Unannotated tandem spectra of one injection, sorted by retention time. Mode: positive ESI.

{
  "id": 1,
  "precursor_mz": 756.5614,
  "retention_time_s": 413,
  "x": [124.9758, 144.0795, 162.0912, 184.0539, 185.0579, 236.1340, 237.1370, 478.3488, 480.3664, 481.3690, 496.3608, 497.3631, 498.3757, 499.3785, 573.4858, 575.4988, 599.5030, 600.5056, 669.5086, 670.5102, 754.5612, 756.5695],
  "I": [2, 4, 2, 92, 5, 28, 2, 5, 18, 5, 26, 7, 100, 23, 3, 3, 12, 6, 9, 4, 2, 12]
}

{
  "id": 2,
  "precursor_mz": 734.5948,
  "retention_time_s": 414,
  "x": [120.9410, 163.9872, 184.0547, 236.1342, 454.3477, 470.3424, 472.3586, 473.3629, 474.3728, 480.3631, 498.3756, 499.3784, 575.5013, 576.4990, 597.4838, 598.4858, 619.4702, 695.4652, 717.4524, 731.5674, 732.5790, 734.5948],
  "I": [17, 36, 4, 19, 6, 11, 34, 10, 13, 4, 17, 5, 20, 5, 32, 14, 8, 15, 5, 4, 34, 100]
}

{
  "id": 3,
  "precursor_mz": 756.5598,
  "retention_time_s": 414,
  "x": [144.0784, 184.0539, 185.0570, 236.1337, 237.1379, 263.2235, 478.3488, 480.3646, 481.3665, 496.3596, 497.3638, 498.3757, 499.3785, 500.3824, 573.4855, 575.5035, 597.4851, 599.5009, 600.5066, 669.5053, 670.5092, 756.5678],
  "I": [4, 73, 5, 24, 2, 2, 5, 18, 5, 26, 8, 100, 22, 2, 2, 2, 2, 13, 4, 8, 3, 9]
}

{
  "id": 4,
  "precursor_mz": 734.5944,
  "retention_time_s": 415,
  "x": [120.9407, 163.9871, 236.1348, 454.3448, 470.3425, 472.3592, 473.3603, 474.3729, 498.3770, 499.3816, 575.5010, 576.5070, 597.4853, 598.4875, 619.4685, 620.4742, 695.4634, 696.4653, 717.4480, 718.4497, 732.5787, 734.5944],
  "I": [20, 34, 14, 6, 11, 35, 10, 10, 14, 5, 22, 6, 34, 13, 19, 9, 17, 6, 10, 5, 28, 100]
}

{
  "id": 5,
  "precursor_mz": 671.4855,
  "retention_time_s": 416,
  "x": [105.0428, 109.0741, 137.1087, 208.1867, 335.2095, 336.2151, 337.2179, 337.2621, 365.1029, 391.2379, 392.2363, 531.3649, 557.3802, 561.4886, 571.3992, 573.4909, 575.5037, 576.5204, 668.4805, 668.5223, 669.4639, 671.4860],
  "I": [1, 1, 1, 1, 8, 2, 1, 1, 1, 4, 1, 2, 1, 1, 1, 1, 1, 1, 1, 1, 2, 100]
}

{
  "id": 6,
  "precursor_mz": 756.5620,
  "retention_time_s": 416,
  "x": [144.0788, 162.0930, 184.0540, 185.0577, 236.1335, 237.1363, 337.2649, 478.3488, 480.3647, 481.3681, 496.3598, 497.3621, 498.3759, 499.3785, 575.5016, 597.4848, 598.4916, 599.5024, 600.5065, 669.5093, 670.5150, 756.5690],
  "I": [4, 2, 58, 4, 29, 2, 3, 4, 19, 5, 31, 7, 100, 25, 2, 5, 2, 10, 4, 7, 3, 8]
}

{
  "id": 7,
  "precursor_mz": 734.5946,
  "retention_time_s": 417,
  "x": [120.9405, 163.9869, 208.1014, 236.1329, 454.3481, 470.3449, 472.3592, 473.3622, 474.3735, 480.3648, 498.3764, 575.5021, 576.5065, 597.4847, 598.4901, 619.4689, 620.4709, 695.4629, 717.4462, 718.4541, 732.5786, 734.5945],
  "I": [20, 29, 6, 19, 6, 12, 37, 11, 14, 6, 17, 21, 7, 40, 13, 35, 15, 14, 19, 6, 22, 100]
}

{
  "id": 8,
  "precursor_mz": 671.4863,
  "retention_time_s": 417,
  "x": [123.0928, 149.1093, 161.1104, 191.1642, 333.1956, 335.2090, 336.2149, 337.2184, 337.2644, 365.1012, 391.2408, 392.2480, 531.3649, 557.3864, 561.4910, 571.3910, 573.4813, 574.4796, 575.4959, 668.4567, 669.4705, 671.4857],
  "I": [1, 1, 1, 1, 1, 9, 2, 1, 3, 1, 4, 1, 1, 2, 1, 1, 1, 1, 1, 1, 3, 100]
}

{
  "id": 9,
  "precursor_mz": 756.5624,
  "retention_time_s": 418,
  "x": [144.0795, 162.0905, 184.0539, 185.0569, 236.1339, 237.1372, 263.2227, 478.3497, 480.3643, 481.3669, 496.3601, 497.3645, 498.3758, 499.3782, 500.3842, 597.4861, 598.4901, 599.5024, 600.5059, 669.5093, 670.5118, 756.5697],
  "I": [4, 2, 46, 3, 27, 2, 2, 6, 18, 3, 35, 10, 100, 24, 3, 6, 2, 9, 3, 6, 3, 6]
}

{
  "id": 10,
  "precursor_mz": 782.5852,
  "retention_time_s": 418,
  "x": [86.0670, 124.9753, 184.0540, 185.0572, 415.2763, 693.5076, 694.5107, 695.5230, 696.5273, 697.5277, 706.5414, 707.5429, 708.5567, 709.5585, 780.5778, 782.5866],
  "I": [2, 2, 100, 6, 2, 17, 8, 28, 12, 3, 2, 1, 4, 2, 10, 23]
}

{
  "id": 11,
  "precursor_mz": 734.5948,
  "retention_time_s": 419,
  "x": [120.9410, 163.9870, 208.1011, 236.1347, 470.3435, 472.3605, 473.3622, 474.3732, 480.3632, 498.3753, 499.3841, 575.4995, 576.5038, 597.4852, 598.4901, 619.4705, 620.4742, 695.4651, 717.4474, 718.4532, 732.5793, 734.5952],
  "I": [14, 20, 5, 14, 12, 34, 10, 12, 5, 13, 5, 15, 5, 33, 10, 28, 11, 11, 16, 6, 20, 100]
}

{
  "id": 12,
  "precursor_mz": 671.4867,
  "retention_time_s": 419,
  "x": [105.0437, 109.0746, 125.1080, 261.2094, 262.2097, 313.2603, 333.1956, 335.2101, 336.2146, 365.0920, 389.2224, 391.2350, 561.4852, 573.4860, 574.4865, 575.5005, 668.4691, 668.5454, 669.3942, 669.4703, 669.5731, 671.4839],
  "I": [3, 3, 2, 2, 2, 3, 12, 7, 3, 5, 4, 6, 6, 3, 5, 5, 6, 3, 4, 100, 3, 99]
}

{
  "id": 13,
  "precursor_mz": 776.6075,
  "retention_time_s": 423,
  "x": [86.0671, 124.9750, 184.0538, 236.1346, 480.3622, 496.3611, 497.3617, 498.3741, 499.3815, 693.5085, 694.5138, 695.5229, 708.5587, 758.5954, 759.6003, 760.6000],
  "I": [2, 2, 100, 2, 1, 7, 2, 5, 2, 9, 3, 6, 1, 33, 18, 5]
}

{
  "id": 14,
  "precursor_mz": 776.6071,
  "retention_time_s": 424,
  "x": [86.0678, 124.9751, 184.0539, 236.1341, 478.3489, 480.3640, 496.3599, 497.3629, 498.3755, 499.3799, 693.5092, 694.5119, 695.5247, 706.5414, 758.5956, 759.6003, 760.6014, 761.5999],
  "I": [1, 2, 100, 2, 1, 1, 7, 2, 6, 2, 7, 2, 6, 1, 37, 21, 6, 1]
}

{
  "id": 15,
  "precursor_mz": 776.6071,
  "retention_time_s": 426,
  "x": [86.0669, 124.9746, 184.0539, 236.1327, 259.2292, 276.2558, 277.2595, 478.3497, 480.3674, 496.3609, 497.3615, 498.3752, 499.3794, 530.4904, 548.5018, 693.5123, 695.5246, 710.5565, 758.5955, 759.5983, 760.6054, 761.6045],
  "I": [2, 2, 100, 6, 1, 7, 2, 3, 3, 16, 4, 15, 5, 2, 2, 3, 5, 2, 90, 49, 12, 3]
}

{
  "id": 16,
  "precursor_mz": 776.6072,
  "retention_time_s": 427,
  "x": [86.0680, 124.9746, 184.0542, 236.1345, 259.2301, 272.2451, 276.2550, 478.3531, 480.3648, 496.3612, 497.3631, 498.3748, 499.3816, 530.4904, 548.5040, 693.5081, 695.5225, 710.5665, 758.5950, 759.5983, 760.6035, 761.6052],
  "I": [2, 2, 100, 5, 2, 1, 6, 3, 3, 15, 4, 15, 4, 3, 2, 3, 5, 2, 81, 45, 11, 2]
}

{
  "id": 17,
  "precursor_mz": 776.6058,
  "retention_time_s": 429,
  "x": [86.0674, 124.9744, 184.0539, 236.1342, 496.3603, 497.3619, 498.3744, 499.3802, 693.5063, 695.5258, 758.5945, 759.5989, 760.6011],
  "I": [2, 2, 100, 2, 5, 2, 7, 2, 2, 6, 34, 16, 5]
}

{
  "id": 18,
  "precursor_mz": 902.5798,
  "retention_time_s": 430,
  "x": [95.0564, 123.0920, 188.0717, 206.0853, 220.0208, 250.0345, 263.2231, 268.0422, 286.0564, 304.0674, 305.9689, 306.9683, 337.2637, 599.5021, 600.5057, 601.5092, 602.5112, 818.5391, 819.5403, 884.5712, 885.5734, 902.5796],
  "I": [1, 1, 5, 2, 8, 2, 4, 2, 4, 5, 10, 2, 2, 100, 43, 10, 1, 5, 3, 2, 2, 3]
}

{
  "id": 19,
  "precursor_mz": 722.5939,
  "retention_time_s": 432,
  "x": [158.0596, 194.0840, 236.1342, 364.2748, 365.2799, 442.3484, 456.3308, 457.3291, 458.3399, 460.3587, 461.3604, 480.3640, 496.3627, 498.3754, 499.3777, 599.5059, 600.5126, 621.4863, 622.4881, 719.5652, 720.5777, 722.5948],
  "I": [8, 8, 23, 12, 13, 10, 9, 12, 5, 59, 17, 5, 11, 12, 5, 11, 5, 13, 6, 9, 100, 93]
}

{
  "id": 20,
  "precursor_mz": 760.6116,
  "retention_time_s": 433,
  "x": [144.0788, 162.0910, 184.0538, 200.1101, 236.1338, 237.1383, 337.2638, 480.3653, 481.3686, 482.3696, 496.3586, 497.3643, 498.3758, 499.3793, 500.3827, 575.5023, 576.5056, 599.5022, 670.5143, 757.5807, 758.5940, 760.6108],
  "I": [2, 1, 2, 1, 13, 2, 1, 10, 3, 1, 1, 1, 53, 16, 3, 4, 2, 1, 1, 1, 5, 100]
}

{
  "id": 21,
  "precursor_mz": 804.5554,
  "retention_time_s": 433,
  "x": [86.0678, 95.0589, 146.9589, 147.9624, 164.9716, 184.0541, 263.2229, 465.2316, 502.3225, 524.3033, 599.5027, 600.5057, 601.5133, 621.4858, 622.4888, 623.4920, 717.4522, 745.4799, 746.4845, 747.4886, 802.6005, 804.5541],
  "I": [10, 3, 100, 2, 6, 11, 5, 7, 4, 2, 31, 13, 3, 96, 50, 13, 3, 74, 37, 8, 3, 96]
}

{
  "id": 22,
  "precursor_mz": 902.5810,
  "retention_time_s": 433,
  "x": [123.0918, 152.0485, 184.0538, 188.0726, 220.0205, 250.0319, 263.2233, 268.0446, 286.0582, 301.0663, 304.0672, 305.9692, 337.2673, 599.5020, 600.5057, 601.5073, 602.5145, 818.5363, 819.5460, 866.5576, 867.5616, 902.5797],
  "I": [1, 3, 2, 8, 8, 2, 5, 3, 3, 1, 5, 10, 2, 100, 42, 9, 2, 4, 2, 2, 2, 2]
}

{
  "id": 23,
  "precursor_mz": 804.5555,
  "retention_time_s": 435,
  "x": [86.0669, 95.0577, 146.9591, 147.9632, 164.9715, 184.0542, 263.2235, 439.2154, 465.2379, 524.3121, 599.5024, 600.5052, 601.5082, 621.4857, 622.4871, 623.4937, 624.4957, 717.4414, 745.4792, 746.4830, 747.4899, 804.5555],
  "I": [9, 2, 87, 3, 5, 8, 3, 2, 6, 2, 28, 11, 5, 100, 40, 10, 2, 3, 70, 27, 11, 95]
}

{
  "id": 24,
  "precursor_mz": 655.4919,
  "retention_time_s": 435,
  "x": [137.0341, 177.0689, 264.2564, 281.2799, 282.2652, 300.2762, 301.2034, 319.2143, 320.2166, 335.2478, 337.2610, 359.2409, 375.2448, 376.2469, 397.2170, 561.4863, 565.5618, 638.6161, 652.4600, 653.3848, 653.4735, 655.4927],
  "I": [1, 1, 1, 1, 3, 1, 1, 8, 1, 1, 3, 1, 3, 2, 1, 2, 1, 2, 1, 1, 17, 100]
}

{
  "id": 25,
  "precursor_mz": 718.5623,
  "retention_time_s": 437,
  "x": [148.0744, 158.0593, 176.0714, 194.0844, 236.1348, 337.2641, 364.2756, 365.2796, 438.3168, 442.3483, 456.3272, 457.3296, 460.3585, 461.3625, 496.3582, 498.3730, 575.5020, 576.5062, 599.5034, 600.5047, 621.4849, 718.5628],
  "I": [7, 22, 8, 33, 15, 12, 56, 13, 11, 7, 50, 12, 41, 10, 10, 7, 100, 42, 13, 9, 13, 23]
}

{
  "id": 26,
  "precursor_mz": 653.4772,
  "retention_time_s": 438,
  "x": [282.2640, 300.2750, 317.1977, 318.2017, 319.2070, 337.2633, 365.0972, 373.2264, 374.2281, 638.6059, 651.4662, 653.4756],
  "I": [1, 1, 10, 2, 1, 1, 1, 4, 1, 1, 1, 100]
}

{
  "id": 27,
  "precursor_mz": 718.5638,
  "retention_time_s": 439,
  "x": [148.0741, 158.0590, 176.0713, 194.0840, 236.1344, 263.2224, 337.2662, 364.2761, 365.2801, 438.3171, 456.3258, 457.3312, 460.3589, 461.3629, 496.3613, 498.3754, 575.5023, 576.5042, 577.5099, 599.5059, 621.4853, 718.5640],
  "I": [8, 23, 7, 27, 12, 7, 17, 73, 17, 11, 53, 15, 40, 10, 9, 7, 100, 43, 8, 13, 16, 31]
}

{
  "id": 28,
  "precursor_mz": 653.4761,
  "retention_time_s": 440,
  "x": [95.0587, 109.0736, 282.2677, 299.2912, 300.2808, 310.2961, 317.1982, 318.2029, 337.2633, 338.2629, 373.2263, 374.2322, 620.6063, 638.6057, 651.4528, 653.4764],
  "I": [1, 1, 2, 1, 1, 1, 21, 4, 2, 1, 7, 1, 1, 1, 1, 100]
}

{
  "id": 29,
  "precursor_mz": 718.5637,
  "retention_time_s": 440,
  "x": [148.0743, 158.0604, 176.0719, 194.0836, 236.1333, 263.2223, 337.2639, 364.2762, 365.2796, 438.3170, 456.3290, 457.3318, 460.3595, 496.3596, 498.3774, 575.5030, 576.5066, 577.5142, 599.5020, 600.5057, 621.4830, 718.5629],
  "I": [9, 24, 9, 29, 11, 8, 16, 72, 19, 12, 55, 18, 36, 9, 8, 100, 41, 8, 16, 8, 15, 25]
}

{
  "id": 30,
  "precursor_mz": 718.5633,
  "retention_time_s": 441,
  "x": [158.0594, 176.0718, 194.0839, 236.1340, 263.2244, 337.2651, 364.2762, 365.2809, 438.3150, 456.3274, 457.3307, 460.3585, 461.3664, 498.3755, 575.5012, 576.5047, 577.5067, 599.5026, 600.5068, 621.4867, 622.4887, 718.5632],
  "I": [28, 11, 38, 14, 8, 17, 74, 20, 13, 59, 18, 39, 12, 8, 100, 42, 8, 19, 9, 17, 8, 28]
}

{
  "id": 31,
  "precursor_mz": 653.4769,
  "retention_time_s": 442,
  "x": [282.2682, 283.2700, 300.2843, 310.3007, 317.1976, 318.2007, 337.2649, 365.0962, 373.2299, 374.2338, 638.6057, 651.3585, 653.4758],
  "I": [3, 1, 1, 1, 11, 2, 1, 1, 3, 1, 1, 1, 100]
}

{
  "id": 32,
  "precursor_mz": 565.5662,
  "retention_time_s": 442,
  "x": [122.0720, 123.0149, 132.0781, 221.0970, 263.1479, 281.2813, 282.2661, 283.2690, 284.2773, 285.2783, 299.2948, 300.2971, 309.3150, 310.3001, 311.3044, 312.3084, 327.3269, 328.3310, 365.0962, 563.3188, 563.3549, 565.5647],
  "I": [1, 2, 1, 1, 2, 19, 95, 21, 3, 2, 22, 6, 23, 100, 25, 3, 25, 8, 3, 2, 2, 11]
}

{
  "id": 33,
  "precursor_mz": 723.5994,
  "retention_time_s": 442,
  "x": [144.0785, 158.0588, 194.0841, 236.1349, 364.2759, 365.2786, 366.2830, 442.3471, 457.3266, 458.3384, 460.3588, 461.3617, 480.3629, 496.3583, 498.3756, 499.3779, 600.5058, 622.4873, 685.4418, 720.5781, 721.5816, 723.5980],
  "I": [6, 4, 7, 34, 5, 7, 6, 11, 6, 7, 100, 26, 8, 9, 27, 8, 6, 8, 7, 71, 46, 83]
}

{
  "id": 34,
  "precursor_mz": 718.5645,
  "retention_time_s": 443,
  "x": [148.0739, 158.0594, 176.0711, 194.0834, 236.1330, 263.2240, 337.2647, 364.2757, 365.2783, 438.3154, 456.3282, 457.3300, 460.3586, 461.3610, 498.3744, 575.5017, 576.5047, 577.5073, 599.5029, 600.5065, 621.4858, 718.5648],
  "I": [9, 28, 10, 41, 13, 10, 14, 85, 22, 14, 60, 21, 41, 8, 10, 100, 39, 8, 19, 8, 20, 36]
}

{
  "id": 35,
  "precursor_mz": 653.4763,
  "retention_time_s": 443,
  "x": [86.0666, 123.0158, 264.2534, 268.2506, 282.2661, 283.2782, 299.2976, 309.3158, 310.2951, 317.1970, 318.2026, 327.3277, 337.2613, 365.1089, 366.1032, 373.2266, 374.2281, 565.5648, 638.6068, 651.3381, 651.4627, 653.4763],
  "I": [1, 1, 1, 1, 5, 1, 3, 1, 2, 29, 8, 1, 3, 2, 1, 5, 1, 2, 2, 1, 2, 100]
}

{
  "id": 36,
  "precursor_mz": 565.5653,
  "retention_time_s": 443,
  "x": [122.0739, 123.0537, 223.0793, 262.2378, 281.2829, 282.2673, 283.2706, 284.2677, 299.2946, 300.2975, 309.3164, 310.2998, 311.3037, 312.2854, 312.3082, 327.3286, 328.3295, 365.0957, 562.3649, 563.3138, 563.3817, 565.5671],
  "I": [1, 1, 1, 1, 20, 100, 27, 2, 27, 7, 19, 96, 23, 2, 3, 27, 6, 3, 1, 2, 3, 9]
}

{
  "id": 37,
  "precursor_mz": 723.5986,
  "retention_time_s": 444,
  "x": [144.0804, 158.0605, 194.0839, 236.1346, 237.1380, 262.2392, 365.2805, 442.3488, 457.3297, 458.3381, 460.3594, 461.3622, 480.3643, 496.3564, 498.3756, 499.3793, 600.5020, 622.4845, 685.4384, 720.5764, 721.5846, 723.5993],
  "I": [7, 6, 5, 26, 5, 8, 9, 14, 9, 6, 100, 28, 10, 7, 27, 7, 8, 6, 6, 59, 31, 92]
}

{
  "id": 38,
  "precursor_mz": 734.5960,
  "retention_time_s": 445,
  "x": [162.0916, 172.0777, 236.1344, 237.1342, 378.2917, 454.3475, 456.3635, 470.3451, 471.3488, 472.3581, 473.3619, 474.3754, 475.3753, 480.3647, 498.3774, 499.3785, 500.3901, 575.5014, 597.4859, 644.4905, 732.5792, 734.5945],
  "I": [2, 2, 11, 2, 2, 4, 3, 9, 2, 29, 9, 8, 2, 4, 13, 4, 2, 4, 2, 3, 10, 100]
}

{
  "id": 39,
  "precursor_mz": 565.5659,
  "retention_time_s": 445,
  "x": [106.0450, 122.0720, 149.0336, 181.0682, 233.0898, 235.0756, 262.2395, 281.2829, 282.2660, 283.2697, 284.2790, 299.2944, 300.2976, 309.3151, 310.3000, 311.3021, 312.2991, 327.3271, 328.3286, 563.3274, 563.3917, 565.5635],
  "I": [1, 2, 1, 1, 1, 1, 2, 19, 100, 17, 2, 25, 4, 26, 95, 29, 2, 23, 5, 1, 2, 9]
}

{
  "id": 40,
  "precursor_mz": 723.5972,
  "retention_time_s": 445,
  "x": [144.0786, 194.0865, 236.1346, 237.1361, 364.2735, 365.2805, 442.3516, 443.3549, 458.3383, 460.3594, 461.3642, 480.3645, 495.2639, 496.3562, 498.3780, 499.3775, 600.5071, 622.4900, 685.4366, 720.5797, 721.5812, 723.5979],
  "I": [5, 5, 34, 5, 7, 10, 15, 5, 11, 100, 27, 11, 5, 8, 30, 10, 7, 12, 11, 63, 28, 94]
}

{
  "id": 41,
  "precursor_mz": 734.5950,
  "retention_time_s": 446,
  "x": [116.0455, 162.0909, 163.9858, 172.0766, 208.0990, 236.1335, 378.2935, 454.3473, 470.3422, 471.3458, 472.3580, 473.3629, 474.3736, 475.3785, 480.3665, 498.3751, 499.3780, 575.5007, 644.4938, 731.5657, 732.5791, 734.5941],
  "I": [2, 2, 3, 3, 4, 16, 2, 5, 10, 3, 34, 8, 9, 3, 3, 15, 5, 3, 2, 3, 10, 100]
}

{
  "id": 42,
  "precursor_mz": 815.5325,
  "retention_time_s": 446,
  "x": [105.0413, 122.0719, 184.0545, 197.0588, 303.1094, 498.3713, 499.3734, 535.2885, 536.2932, 539.3309, 573.4935, 599.5032, 600.5076, 639.4916, 756.5706, 760.4792, 760.6096, 761.4660, 761.6147, 762.6144, 813.6576, 815.5311],
  "I": [6, 20, 14, 7, 7, 16, 6, 28, 7, 17, 9, 16, 7, 10, 6, 8, 78, 6, 18, 8, 10, 100]
}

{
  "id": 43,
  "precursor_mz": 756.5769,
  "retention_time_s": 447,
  "x": [144.0789, 162.0921, 184.0539, 236.1340, 237.1358, 263.2226, 393.2940, 436.3721, 480.3653, 481.3656, 498.3754, 499.3787, 575.5028, 576.5048, 599.5015, 600.5051, 669.5079, 670.5114, 671.5151, 682.5375, 754.5596, 756.5759],
  "I": [2, 1, 6, 23, 1, 1, 1, 1, 17, 4, 100, 20, 7, 2, 5, 2, 16, 9, 3, 3, 2, 11]
}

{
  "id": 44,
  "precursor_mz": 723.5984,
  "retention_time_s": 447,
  "x": [144.0793, 236.1336, 364.2798, 365.2851, 442.3444, 457.3358, 458.3428, 460.3583, 461.3606, 480.3637, 496.3578, 498.3764, 499.3791, 600.5084, 622.4874, 661.4373, 679.4507, 685.4376, 686.4429, 720.5781, 721.5824, 723.5986],
  "I": [8, 33, 8, 9, 16, 6, 6, 100, 22, 12, 7, 36, 10, 8, 9, 9, 6, 13, 6, 53, 29, 100]
}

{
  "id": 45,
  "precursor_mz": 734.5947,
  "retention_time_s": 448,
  "x": [116.0440, 144.0791, 172.0772, 208.1002, 236.1339, 378.2903, 454.3439, 470.3442, 471.3469, 472.3598, 473.3620, 474.3717, 475.3775, 480.3643, 498.3748, 499.3795, 575.5015, 576.5089, 597.4856, 644.4938, 732.5775, 734.5947],
  "I": [2, 3, 3, 3, 12, 2, 4, 10, 3, 34, 10, 9, 2, 5, 15, 5, 4, 2, 2, 3, 9, 100]
}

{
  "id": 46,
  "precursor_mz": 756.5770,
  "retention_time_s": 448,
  "x": [144.0789, 162.0909, 184.0537, 236.1328, 237.1361, 263.2225, 480.3638, 481.3654, 498.3759, 499.3800, 500.3817, 575.5021, 576.5050, 599.5038, 669.5087, 670.5135, 671.5165, 673.5406, 682.5378, 683.5513, 754.5577, 756.5765],
  "I": [3, 1, 7, 24, 2, 1, 17, 4, 100, 22, 2, 8, 2, 5, 16, 6, 2, 1, 2, 2, 2, 11]
}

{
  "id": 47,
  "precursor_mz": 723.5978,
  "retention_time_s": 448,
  "x": [144.0776, 158.0589, 236.1335, 364.2753, 442.3502, 460.3582, 461.3621, 480.3627, 495.2594, 496.3581, 498.3749, 499.3752, 605.3752, 607.3889, 622.4903, 661.4368, 662.4337, 679.4495, 685.4389, 720.5794, 721.5815, 723.5966],
  "I": [7, 6, 37, 6, 12, 100, 31, 14, 9, 7, 34, 7, 8, 8, 9, 13, 7, 13, 12, 40, 22, 91]
}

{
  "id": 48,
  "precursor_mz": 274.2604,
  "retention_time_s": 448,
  "x": [88.0457, 91.0260, 106.0597, 178.0573, 218.0896, 254.2334, 256.2478, 257.2520, 272.1236, 274.2597],
  "I": [7, 6, 11, 7, 8, 8, 21, 5, 3, 100]
}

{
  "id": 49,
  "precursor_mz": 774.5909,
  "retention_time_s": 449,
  "x": [123.0158, 162.0902, 181.0647, 184.0539, 236.1321, 480.3634, 494.3469, 496.3523, 498.3753, 499.3748, 512.3531, 513.3639, 598.5005, 631.4818, 758.5969, 759.5931, 771.5240, 771.6207, 772.5064, 772.5563, 772.6089, 774.5911],
  "I": [2, 2, 2, 4, 8, 2, 4, 2, 17, 4, 12, 6, 2, 2, 10, 3, 3, 4, 2, 2, 3, 100]
}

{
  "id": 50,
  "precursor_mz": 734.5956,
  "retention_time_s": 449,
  "x": [116.0462, 144.0786, 162.0912, 172.0770, 208.1001, 236.1340, 454.3503, 456.3635, 470.3449, 471.3465, 472.3594, 473.3615, 474.3744, 480.3673, 496.3606, 498.3765, 499.3800, 575.5049, 637.4797, 644.4902, 732.5786, 734.5954],
  "I": [3, 3, 2, 3, 4, 16, 6, 2, 10, 3, 35, 10, 8, 5, 2, 18, 4, 4, 3, 3, 12, 100]
}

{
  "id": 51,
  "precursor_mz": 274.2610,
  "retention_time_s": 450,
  "x": [70.0350, 88.0454, 91.0235, 105.0432, 106.0606, 160.0141, 161.0584, 191.0694, 204.0746, 205.0808, 218.0954, 230.1239, 254.2325, 256.2505, 257.2527, 274.2610],
  "I": [4, 10, 4, 4, 5, 4, 3, 4, 4, 5, 4, 4, 8, 17, 6, 100]
}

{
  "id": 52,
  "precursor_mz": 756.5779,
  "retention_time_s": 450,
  "x": [144.0785, 184.0540, 236.1342, 237.1372, 259.2280, 276.2546, 277.2577, 300.2780, 396.3384, 480.3647, 481.3667, 498.3757, 499.3782, 558.5209, 559.5270, 575.5026, 576.5302, 599.5026, 669.5085, 670.5149, 754.5654, 756.5787],
  "I": [4, 3, 21, 2, 2, 12, 2, 2, 2, 18, 4, 100, 21, 3, 2, 3, 3, 2, 8, 5, 2, 6]
}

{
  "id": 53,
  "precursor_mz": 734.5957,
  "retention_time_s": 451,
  "x": [116.0453, 144.0789, 172.0775, 208.1003, 236.1340, 378.2908, 454.3481, 470.3434, 471.3499, 472.3588, 473.3620, 474.3730, 475.3803, 480.3659, 496.3568, 498.3766, 499.3791, 500.3886, 575.4993, 637.4788, 732.5784, 734.5952],
  "I": [2, 3, 2, 5, 15, 3, 6, 10, 3, 32, 9, 8, 2, 4, 2, 13, 5, 2, 3, 2, 10, 100]
}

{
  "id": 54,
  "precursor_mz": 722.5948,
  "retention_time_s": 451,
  "x": [158.0591, 194.0836, 236.1339, 364.2762, 365.2797, 442.3469, 456.3250, 457.3320, 458.3356, 460.3589, 461.3614, 480.3660, 498.3780, 499.3780, 599.5032, 600.5009, 621.4819, 622.4858, 685.4429, 719.5682, 720.5751, 722.5934],
  "I": [4, 5, 12, 7, 8, 8, 4, 7, 3, 45, 12, 5, 14, 6, 4, 3, 6, 4, 3, 6, 17, 100]
}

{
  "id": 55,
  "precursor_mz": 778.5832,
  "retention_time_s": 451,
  "x": [86.0675, 124.9746, 184.0538, 185.0578, 207.9794, 415.2756, 695.5243, 696.5273, 708.5576, 774.5880, 775.5960, 776.5979, 778.5836],
  "I": [1, 1, 81, 4, 1, 2, 18, 5, 2, 1, 3, 1, 100]
}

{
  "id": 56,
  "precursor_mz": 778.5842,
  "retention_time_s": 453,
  "x": [184.0538, 185.0565, 415.2771, 496.3260, 695.5239, 696.5270, 708.5587, 774.5927, 775.5954, 776.5986, 778.5839],
  "I": [28, 1, 1, 1, 7, 2, 1, 1, 2, 1, 100]
}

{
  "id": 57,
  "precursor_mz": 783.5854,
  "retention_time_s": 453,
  "x": [86.0678, 124.9752, 184.0539, 185.0566, 186.0588, 207.9803, 415.2768, 695.5239, 696.5281, 697.5284, 708.5555, 709.5584, 779.5873, 780.5906, 781.5936, 783.5923],
  "I": [1, 2, 100, 5, 1, 1, 1, 25, 11, 3, 3, 1, 13, 26, 5, 11]
}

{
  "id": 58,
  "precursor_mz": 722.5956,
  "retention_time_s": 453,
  "x": [130.0624, 194.0833, 236.1341, 364.2763, 365.2792, 442.3469, 456.3257, 457.3289, 458.3344, 460.3586, 461.3630, 480.3665, 498.3752, 499.3773, 599.5077, 600.5031, 621.4875, 622.4891, 685.4371, 719.5677, 720.5780, 722.5957],
  "I": [3, 3, 15, 4, 4, 6, 2, 4, 3, 39, 15, 5, 13, 5, 3, 2, 4, 2, 3, 3, 20, 100]
}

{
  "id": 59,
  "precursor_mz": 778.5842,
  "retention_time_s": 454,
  "x": [124.9746, 184.0542, 185.0571, 207.9811, 415.2767, 496.3220, 695.5246, 696.5284, 708.5564, 775.5966, 776.5948, 778.5837],
  "I": [1, 34, 2, 1, 1, 1, 10, 3, 1, 1, 1, 100]
}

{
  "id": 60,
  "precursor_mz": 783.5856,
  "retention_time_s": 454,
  "x": [86.0674, 124.9741, 184.0541, 185.0571, 207.9806, 415.2734, 695.5245, 696.5273, 697.5292, 708.5571, 709.5604, 779.5884, 780.5905, 781.5924, 783.5926],
  "I": [1, 1, 100, 6, 2, 1, 23, 11, 3, 3, 2, 7, 14, 3, 10]
}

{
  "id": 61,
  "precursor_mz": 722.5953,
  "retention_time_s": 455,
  "x": [144.0794, 194.0825, 236.1346, 364.2772, 365.2805, 442.3481, 456.3226, 457.3324, 460.3596, 461.3654, 480.3604, 498.3756, 499.3835, 599.5041, 600.5055, 621.4855, 622.4846, 685.4430, 719.4639, 719.5670, 720.5769, 722.5945],
  "I": [3, 4, 13, 7, 5, 4, 3, 6, 34, 10, 4, 11, 4, 5, 3, 6, 3, 3, 5, 5, 18, 100]
}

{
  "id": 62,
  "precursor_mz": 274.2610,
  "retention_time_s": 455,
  "x": [88.0465, 91.0257, 106.0581, 155.0649, 191.0660, 218.0924, 230.1235, 230.2350, 256.2487, 274.2612],
  "I": [13, 4, 14, 8, 4, 5, 3, 9, 26, 100]
}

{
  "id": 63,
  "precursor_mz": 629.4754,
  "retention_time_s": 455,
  "x": [153.0302, 176.0503, 181.1049, 184.9597, 211.0753, 257.2309, 281.2834, 282.2672, 299.2904, 310.2983, 313.2600, 317.1974, 318.1978, 345.1948, 365.0940, 373.2290, 374.2297, 565.5652, 566.5672, 627.4732, 627.5227, 629.4744],
  "I": [1, 1, 1, 1, 1, 1, 2, 2, 2, 2, 1, 12, 3, 4, 1, 4, 1, 1, 1, 1, 2, 100]
}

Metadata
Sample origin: Cortinarius californicus
Acquired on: impact HD
Setting: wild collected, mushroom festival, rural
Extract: methanol
Material: mushroom fruiting body tissue
Project: Mount Pisgah Mushrooms 2019 Samples
